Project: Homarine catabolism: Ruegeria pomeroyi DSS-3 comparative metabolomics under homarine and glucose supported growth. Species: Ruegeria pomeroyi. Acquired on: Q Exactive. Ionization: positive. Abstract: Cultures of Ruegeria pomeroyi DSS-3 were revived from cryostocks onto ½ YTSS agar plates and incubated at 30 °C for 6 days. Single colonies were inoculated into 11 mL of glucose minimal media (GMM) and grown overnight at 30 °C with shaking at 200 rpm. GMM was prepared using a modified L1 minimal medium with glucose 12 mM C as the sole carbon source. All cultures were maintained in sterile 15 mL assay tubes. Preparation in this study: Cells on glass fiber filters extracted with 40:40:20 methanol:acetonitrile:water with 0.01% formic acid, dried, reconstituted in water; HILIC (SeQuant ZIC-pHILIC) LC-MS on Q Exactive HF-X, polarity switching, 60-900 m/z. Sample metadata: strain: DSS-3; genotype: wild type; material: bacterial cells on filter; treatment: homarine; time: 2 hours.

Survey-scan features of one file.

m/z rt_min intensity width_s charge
183.965 13.96 8.7e4 13 -
240.957 13.96 4.3e4 9 -
270.148 13.96 3.4e4 6 -
303.902 13.96 2.3e4 9 -
266.006 13.96 2.2e4 10 -
198.944 13.96 2.1e4 12 -
262.888 13.97 1.1e5 10 -
322.947 13.97 5.9e4 11 -
158.913 13.97 4.1e4 12 -
382.837 13.97 2.5e4 7 -
124.076 13.97 1.8e4 188 -
297.897 13.97 1.7e4 11 -
257.933 13.99 6.5e4 11 -
141.000 13.99 5.7e4 15 -
142.052 13.99 3.7e4 100 -
338.924 13.99 3.5e4 12 -
401.869 13.99 3.5e4 9 -
220.916 13.99 3.3e4 14 -
417.846 13.99 2.2e4 7 -
281.920 13.99 2.1e4 7 -
374.941 13.99 1.9e4 10 -
278.862 14.00 4.0e4 10 -
412.891 14.00 2.1e4 9 -
377.882 14.00 1.9e4 7 -
199.169 14.00 1.9e4 107 -
355.369 14.00 1.7e4 14 -
240.906 14.00 1.7e4 10 -
215.081 14.02 1.3e5 13 -
396.914 14.02 5.2e4 11 1
486.858 14.02 2.2e4 8 -
60.058 14.05 1.8e5 15 -
95.025 14.05 1.1e5 306 -
88.113 14.05 4.6e4 156 -
372.927 14.05 2.9e4 10 -
475.837 14.05 2.6e4 11 -
492.324 14.05 2.3e4 45 -
244.191 14.05 2.1e4 26 -
472.878 14.05 2.1e4 10 -
602.914 14.05 1.9e4 10 -
191.103 14.07 7.3e4 13 -
